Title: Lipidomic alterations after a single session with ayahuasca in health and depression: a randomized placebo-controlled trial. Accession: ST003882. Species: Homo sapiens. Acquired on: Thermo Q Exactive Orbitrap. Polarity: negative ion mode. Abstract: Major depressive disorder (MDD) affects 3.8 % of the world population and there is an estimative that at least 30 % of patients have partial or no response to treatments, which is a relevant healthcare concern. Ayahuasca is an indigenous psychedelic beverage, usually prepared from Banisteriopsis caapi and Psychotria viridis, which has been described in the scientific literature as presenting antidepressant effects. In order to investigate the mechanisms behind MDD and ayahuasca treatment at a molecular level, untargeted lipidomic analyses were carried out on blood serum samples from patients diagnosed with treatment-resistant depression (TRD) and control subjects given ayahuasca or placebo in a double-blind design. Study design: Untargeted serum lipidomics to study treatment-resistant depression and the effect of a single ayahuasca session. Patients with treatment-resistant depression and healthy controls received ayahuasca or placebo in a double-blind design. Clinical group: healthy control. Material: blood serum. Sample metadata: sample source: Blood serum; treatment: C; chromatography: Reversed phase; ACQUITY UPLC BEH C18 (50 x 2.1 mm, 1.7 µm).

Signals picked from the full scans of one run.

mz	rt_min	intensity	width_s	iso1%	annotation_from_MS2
981.5607	11.17	4.8e5	14	-
1003.5530	11.17	4.8e5	16	70
829.5461	11.18	4.7e6	16	66
875.5703	11.18	5.0e5	9	62
881.6209	11.18	4.4e5	16	-
856.5611	11.20	3.0e6	16	-
1041.5283	11.20	7.0e5	12	-
935.5937	11.22	8.9e5	16	76
1040.5305	11.22	6.1e5	11	-
747.5822	11.22	5.5e5	11	46
701.5941	11.22	4.8e5	14	-
761.5976	11.23	2.0e6	21	70
928.5996	11.23	1.6e6	17	85
907.5618	11.23	1.2e6	18	-
858.5664	11.23	1.1e6	16	42
865.6069	11.23	1.1e6	14	65
986.5988	11.23	9.4e5	13	62
577.5930	11.23	7.2e5	9	-
776.6155	11.24	3.8e7	19	-
778.5872	11.24	1.5e7	21	57
925.6302	11.24	4.8e6	17	75
903.5850	11.24	1.4e6	17	-
591.6082	11.24	9.0e5	7	45
801.8070	11.24	5.5e5	10	67
717.5881	11.24	5.3e5	15	-
902.5878	11.26	1.2e6	15	-
763.5992	11.26	6.4e5	19	-
904.5862	11.28	8.1e5	12	48
895.6372	11.28	7.1e5	15	73
753.5679	11.29	4.5e6	17	-
857.6151	11.29	1.1e6	12	-
985.5972	11.29	9.9e5	16	-
930.6059	11.29	7.3e5	13	46
752.5712	11.30	5.0e6	19	-
137.0274	11.30	8.0e5	6	-
755.5703	11.31	7.9e5	19	-
715.5850	11.32	1.6e6	17	-
619.6396	11.32	6.5e5	9	52
979.6029	11.32	5.1e5	13	-
901.5856	11.34	1.7e6	16	-
781.5917	11.34	1.3e6	18	-
775.6130	11.35	5.9e7	19	-
777.6163	11.35	1.5e7	17	24
751.5687	11.35	8.6e6	20	-
754.5694	11.35	2.3e6	16	-
829.5846	11.35	1.7e6	19	56
633.6552	11.35	7.1e5	6	40
799.5532	11.35	4.8e5	15	-
803.6443	11.36	1.8e6	18	-
716.5870	11.36	9.2e5	17	-
198.0521	11.36	6.7e5	95	-
841.5902	11.36	6.3e5	17	-
858.6174	11.36	6.2e5	15	41
804.6467	11.39	1.2e6	18	39
661.6866	11.41	5.8e5	9	62
699.6146	11.41	4.8e5	23	-
675.7019	11.47	5.0e5	8	59
137.0275	11.54	8.9e5	40	-
717.7489	11.56	4.9e5	7	-
345.2281	11.61	4.6e5	109	-
227.1289	11.61	4.5e5	99	-
337.2360	11.67	1.4e6	132	-
421.2993	11.67	1.0e6	108	-
407.1867	11.74	1.3e6	117	-
465.4308	11.77	5.8e5	66	-
445.2439	11.77	5.0e5	53	-
227.1653	11.78	5.2e5	93	-
415.2338	11.80	6.3e5	71	-
375.2025	11.83	6.1e5	71	-
686.5689	11.84	7.6e5	81	44
253.2172	11.84	6.2e5	86	-
243.1600	11.84	5.4e5	86	-
242.2206	11.84	4.9e5	62	-
347.1712	11.84	4.7e5	83	-
507.4778	11.84	4.4e5	61	-
185.1546	11.85	9.0e5	103	-
269.2123	11.85	8.5e5	92	-	C16H29O3-
431.2285	11.85	6.8e5	85	-
241.1445	11.85	6.1e5	92	-
393.2677	11.86	8.4e5	99	-
243.1237	11.86	7.9e5	102	-
381.2623	11.86	5.6e5	88	-
503.2859	11.86	5.1e5	27	-
325.3111	11.86	5.1e5	79	-
415.1972	11.86	4.5e5	44	-
403.2700	11.86	4.5e5	13	-
297.2434	11.87	2.2e6	99	-
259.1551	11.87	6.6e5	102	-
269.2486	11.90	1.7e6	99	-
242.1761	11.90	5.6e5	109	-
339.3265	11.90	5.0e5	80	-
387.2025	11.91	6.2e5	94	-
185.1183	11.91	5.4e5	99	-
413.2208	11.91	5.2e5	121	-
389.1821	11.92	5.4e5	82	-
433.2080	11.92	4.6e5	45	-
315.1810	11.92	4.5e5	89	-
215.1288	11.92	4.4e5	74	-
255.2329	11.93	1.6e7	115	-
417.2122	11.93	1.1e6	104	-
215.0924	11.93	9.6e5	124	-
381.3373	11.93	8.0e5	94	33
257.1395	11.93	7.9e5	87	-
421.2027	11.93	6.8e5	114	-
341.1959	11.93	6.5e5	76	-
228.2049	11.93	6.5e5	48	-
343.1761	11.93	5.4e5	50	-
684.5974	11.93	4.8e5	49	-
284.2676	11.95	3.8e6	101	-
281.2486	11.95	1.0e6	90	-
201.1132	11.95	8.8e5	97	-	C10H17O4-
155.0713	11.95	6.6e5	123	-
369.3008	11.95	6.1e5	89	-
373.1867	11.96	8.0e5	86	-
169.0869	11.96	5.4e5	98	-
299.1863	11.96	5.1e5	99	-
359.2075	11.96	4.6e5	61	-
365.2670	11.97	1.8e6	145	-
659.5501	11.98	1.0e6	104	-
285.2071	11.98	6.3e5	93	-
311.2954	11.98	5.7e5	71	-
298.2467	11.98	5.0e5	74	-
285.1708	11.98	4.6e5	52	-
255.1967	12.01	1.6e6	96	-
201.0768	12.01	5.3e5	104	-
225.1134	12.01	5.0e5	91	-
371.2074	12.01	4.4e5	102	-
227.2016	12.02	3.2e6	117	-	C14H27O2-
359.1712	12.02	7.7e5	92	-
331.1398	12.02	7.5e5	94	-
333.1555	12.02	5.7e5	88	-
299.1496	12.03	7.7e5	117	-
375.1661	12.03	4.8e5	99	-
299.2590	12.04	3.2e6	112	-
287.1137	12.05	4.5e5	115	-
241.2172	12.07	2.9e6	108	-
297.2798	12.07	6.4e5	96	29
475.2547	12.07	4.6e5	79	-
283.2642	12.08	2.1e7	107	-
256.2363	12.08	2.7e6	108	-
143.1076	12.08	2.2e6	551	-	C8H15O2-
213.1496	12.08	1.8e6	102	-
327.1802	12.08	8.9e5	109	-
327.2539	12.08	7.1e5	103	-
363.2026	12.08	5.2e5	32	-
215.1652	12.08	4.7e5	101	-
683.5942	12.09	9.1e5	116	-
301.1293	12.09	5.3e5	23	-
317.1967	12.09	5.3e5	86	-
361.2233	12.09	4.5e5	61	-
199.1703	12.10	2.0e6	121	-	C12H23O2-
357.1918	12.10	6.1e5	88	-
331.1762	12.10	5.6e5	120	-
171.1026	12.11	1.6e6	105	-	C9H15O3-
273.1344	12.11	9.8e5	114	-
300.2625	12.11	7.4e5	96	-
339.2902	12.13	1.1e6	101	-
317.1604	12.13	8.4e5	110	-	C15H25O7-
379.1549	12.13	6.5e5	114	34
113.0608	12.13	5.2e5	92	-
187.0975	12.13	4.7e5	101	-
270.2520	12.13	4.6e5	37	-
199.0976	12.14	7.5e5	100	-
207.0121	12.15	1.9e6	122	-
301.1655	12.15	5.3e5	97	-
289.1293	12.15	4.5e5	111	-
423.3843	12.16	7.5e5	90	30
217.1080	12.16	6.8e5	124	-
401.2181	12.16	6.4e5	97	-
361.1869	12.16	4.8e5	96	-
417.3222	12.16	4.7e5	35	-
459.2600	12.16	4.6e5	91	-
275.1501	12.17	5.7e5	91	-
403.1971	12.17	5.1e5	92	-
241.1082	12.20	9.4e5	107	-
329.1605	12.20	7.1e5	108	-
411.3479	12.20	5.2e5	68	-
285.2708	12.20	4.6e5	78	-
325.2383	12.21	4.8e5	81	-
303.1449	12.21	4.5e5	61	-
283.1915	12.22	6.6e5	97	-
186.1135	12.22	5.5e5	97	-
389.2181	12.22	4.5e5	70	-
315.1450	12.24	7.7e5	112	-
271.2280	12.24	6.2e5	76	-
257.1031	12.24	6.0e5	117	-
393.1711	12.25	1.2e6	120	-
129.0557	12.25	1.1e6	125	-	C6H9O3-
298.1565	12.25	1.1e6	104	-
345.1554	12.25	6.0e5	104	-
213.1860	12.26	1.2e6	94	-
259.1187	12.26	6.2e5	108	-
313.1649	12.27	1.1e6	104	21
185.0819	12.27	7.5e5	108	-
229.1079	12.32	6.4e5	104	-
255.1238	12.37	5.1e5	85	-
405.2677	12.39	6.4e5	65	-
325.1841	12.43	1.5e7	115	-	C18H29O3S-
339.1997	12.43	7.9e6	114	-	C19H31O3S-
312.1721	12.43	2.6e6	115	12
293.1758	12.43	1.7e6	112	-
143.0712	12.45	8.2e5	97	-
112.9856	12.48	4.7e6	171	-	C2F3O2-
340.2030	12.50	1.6e6	110	-
297.1529	12.55	5.8e6	110	-
271.1188	12.55	6.6e5	126	-
311.1686	12.56	1.5e7	115	-	C17H27O3S-
326.1876	12.56	2.8e6	114	-
265.1480	12.56	2.3e6	104	-
139.0070	12.56	1.4e6	113	-	C3H7O4S-
124.9913	12.57	1.1e7	122	-
185.0277	12.64	1.8e6	107	-	C8H9O3S-
126.9872	12.64	5.5e5	97	-
226.1449	12.66	6.3e5	77	-
137.0274	12.74	4.6e5	9	-
279.0391	12.76	9.9e5	132	-
248.0799	12.78	5.5e5	91	-
497.1672	12.81	5.3e5	41	-
307.0954	12.86	4.9e5	38	-
239.0961	12.91	9.9e5	104	-
203.9999	12.91	6.4e5	46	-
353.1372	12.93	4.6e5	43	-
198.9076	12.98	6.1e5	19	-
178.9782	12.98	4.8e5	54	-
168.9141	12.99	8.9e5	30	-
129.0193	13.00	6.6e5	27	-
171.8886	13.00	5.8e5	17	-
365.1372	13.00	4.5e5	89	-
510.3283	13.04	6.7e5	27	-
451.2105	13.04	4.6e5	19	-
209.9490	13.05	4.9e7	6	12
225.9265	13.05	2.8e6	7	-
182.9300	13.05	2.1e6	12	16
134.8946	13.05	1.5e6	2	-
483.3097	13.05	1.2e6	24	30
540.3212	13.05	1.2e6	24	37
230.9147	13.05	1.0e6	3	-
130.9921	13.05	8.5e5	4	-
778.5875	13.05	5.8e5	4	-
514.3043	13.05	5.5e5	14	-
260.9463	13.05	5.2e5	19	-
409.1634	13.05	4.8e5	68	-
195.9330	13.06	9.9e5	35	-
273.0981	13.06	7.3e5	12	-
170.9112	13.06	5.8e5	26	-
442.2654	13.08	2.7e6	21	-
444.2622	13.09	1.1e6	20	-
144.0454	13.09	5.8e5	116	-
188.0353	13.09	5.5e5	17	-
116.9285	13.09	4.6e5	46	-
353.0136	13.10	1.3e6	24	-
355.0103	13.11	5.6e5	23	-
618.2982	13.11	4.8e5	7	-
468.2816	13.12	6.1e6	21	31
443.2593	13.12	4.1e6	22	-
202.9968	13.12	9.6e5	23	-
137.0275	13.12	6.4e5	16	-
441.2629	13.14	1.1e7	21	-
115.9207	13.14	1.5e6	104	-
269.0883	13.14	1.2e6	75	-
591.2795	13.14	5.7e5	13	-
158.9754	13.15	2.2e6	101	-
513.3021	13.17	1.2e6	24	-
137.0274	13.17	7.0e5	6	-
515.2997	13.17	4.9e5	21	-
245.1029	13.18	1.1e6	16	-	C11H17O6-
143.9913	13.21	2.5e6	24	-
362.9817	13.22	9.2e5	13	-
173.0454	13.23	1.1e6	81	-
519.2791	13.23	9.3e5	23	-
465.3072	13.24	2.0e7	24	30
280.9791	13.24	7.3e5	13	-
143.0349	13.24	6.7e5	14	-
405.2860	13.24	6.1e5	20	-
116.9725	13.26	3.2e6	23	-
387.0261	13.26	2.3e6	14	-
545.0152	13.26	1.8e6	17	-
118.9695	13.26	1.2e6	24	-
121.9440	13.26	9.5e5	26	-
239.0536	13.26	4.8e5	11	-
305.0231	13.27	4.0e6	16	11
157.0505	13.27	1.7e6	16	-
159.0662	13.27	1.3e6	88	-
520.9705	13.27	6.5e5	15	-
440.9646	13.27	5.4e5	14	-
444.9847	13.27	5.4e5	9	-
141.0169	13.28	7.3e7	40	-
223.0199	13.28	4.2e6	22	-
219.9774	13.28	3.8e6	61	7
119.9470	13.28	2.7e6	31	-
301.9805	13.28	1.5e6	24	-
358.9616	13.28	6.8e5	22	-
463.0123	13.29	4.7e6	20	-
145.0505	13.29	3.4e6	19	-
112.9856	13.29	2.5e6	10	-
451.2916	13.29	1.3e6	18	30
627.0184	13.29	8.4e5	11	-
227.0529	13.29	7.9e5	14	-
483.0012	13.29	4.4e5	8	-
383.9835	13.30	1.2e6	19	-
469.0290	13.30	7.2e5	12	-
356.9647	13.31	2.0e6	20	-
775.6128	13.31	1.1e6	4	73
778.5871	13.31	7.0e5	6	-
230.0280	13.31	6.4e5	12	-
465.9865	13.31	6.1e5	19	-
373.0104	13.31	5.8e5	9	-
546.0187	13.31	4.7e5	8	-
141.0214	13.31	4.6e5	24	-
438.9675	13.32	1.4e6	16	-
464.0155	13.32	7.2e5	19	26
143.0210	13.32	7.1e5	19	-
318.9951	13.32	5.2e5	9	-
254.9610	13.32	4.4e5	19	-
142.0201	13.34	3.2e6	40	-
274.9618	13.34	1.9e6	26	-
137.0274	13.34	7.2e5	7	-
352.9290	13.35	1.1e6	15	-
447.0347	13.35	7.3e5	19	-
530.9996	13.36	7.6e5	10	-
574.9660	13.36	6.3e5	11	-
381.0091	13.37	1.2e7	22	-
192.9585	13.37	7.0e6	38	5
276.9586	13.37	6.2e5	24	-
232.9245	13.37	5.5e5	16	-
434.9320	13.37	5.0e5	15	-
754.9368	13.37	4.7e5	10	-
178.9429	13.37	4.4e5	9	-
284.9905	13.39	3.3e6	14	-
366.9934	13.39	2.2e6	12	11
448.9964	13.39	1.3e6	11	-
400.9982	13.39	1.1e6	14	30
213.0256	13.39	6.5e5	12	-
291.0075	13.39	6.3e5	13	-
270.9259	13.39	6.2e5	13	-
300.0806	13.39	5.4e5	23	-
352.9445	13.39	5.1e5	15	-
127.0012	13.40	3.4e6	17	-
176.9809	13.40	1.1e6	51	-
396.9827	13.40	7.3e5	17	-
137.0274	13.40	5.4e5	10	-
605.0240	13.40	5.4e5	11	-
236.9922	13.41	2.9e6	16	-
187.0098	13.41	1.8e6	16	-
382.0126	13.41	1.4e6	21	-
432.9505	13.41	1.1e6	18	-
269.0130	13.41	7.5e5	12	-
477.9860	13.41	5.4e5	12	-
541.9727	13.41	4.9e5	16	-
202.9874	13.42	1.2e7	20	5
442.9795	13.42	2.3e6	10	11
254.9486	13.42	9.4e5	16	-
394.9812	13.42	6.7e5	10	-
238.9894	13.42	5.2e5	12	-
428.9151	13.42	5.0e5	12	-
558.9876	13.42	4.9e5	12	-
524.9825	13.43	1.4e6	12	15
568.9479	13.43	1.3e6	9	-
344.9988	13.43	1.3e6	12	25
540.0016	13.43	1.0e6	14	-
606.9859	13.43	7.8e5	12	-
600.9688	13.43	7.3e5	11	-
459.9700	13.43	7.1e5	14	-
314.9800	13.43	5.5e5	12	-
509.0052	13.43	5.0e5	10	-
650.9511	13.43	4.9e5	12	-
552.9701	13.43	4.9e5	7	-
427.0019	13.43	4.7e5	10	-
360.9765	13.45	2.8e6	13	9
476.9843	13.45	2.2e6	12	-
377.9665	13.45	8.8e5	17	-
681.0095	13.45	8.1e5	10	32
574.9509	13.45	8.0e5	7	48
514.9540	13.45	6.6e5	18	-
478.9844	13.45	6.4e5	14	-
672.9335	13.45	6.3e5	7	-
237.9926	13.45	5.7e5	12	-
656.9550	13.45	5.5e5	8	-
434.9478	13.45	4.9e5	9	-
299.0060	13.46	3.3e7	26	9
283.0285	13.46	6.5e6	20	16
621.0013	13.46	2.4e6	16	22
350.9476	13.46	1.8e6	14	10
365.0313	13.46	1.5e6	21	23
703.0044	13.46	8.1e5	19	-
302.9989	13.46	6.9e5	25	-
379.0033	13.46	6.8e5	9	-
443.0151	13.46	4.8e5	10	-
682.9711	13.46	4.8e5	9	-
336.9662	13.46	4.5e5	12	-
601.0039	13.46	4.5e5	5	-
456.9953	13.47	1.5e7	16	13
538.9982	13.47	6.5e6	15	-
217.0138	13.47	1.5e6	20	-
378.9848	13.47	1.5e6	20	16
334.9701	13.47	6.6e5	12	-
460.9882	13.47	6.2e5	15	-
554.9714	13.47	4.6e5	8	-
201.0254	13.48	4.1e7	25	12
374.9920	13.48	3.7e7	18	11
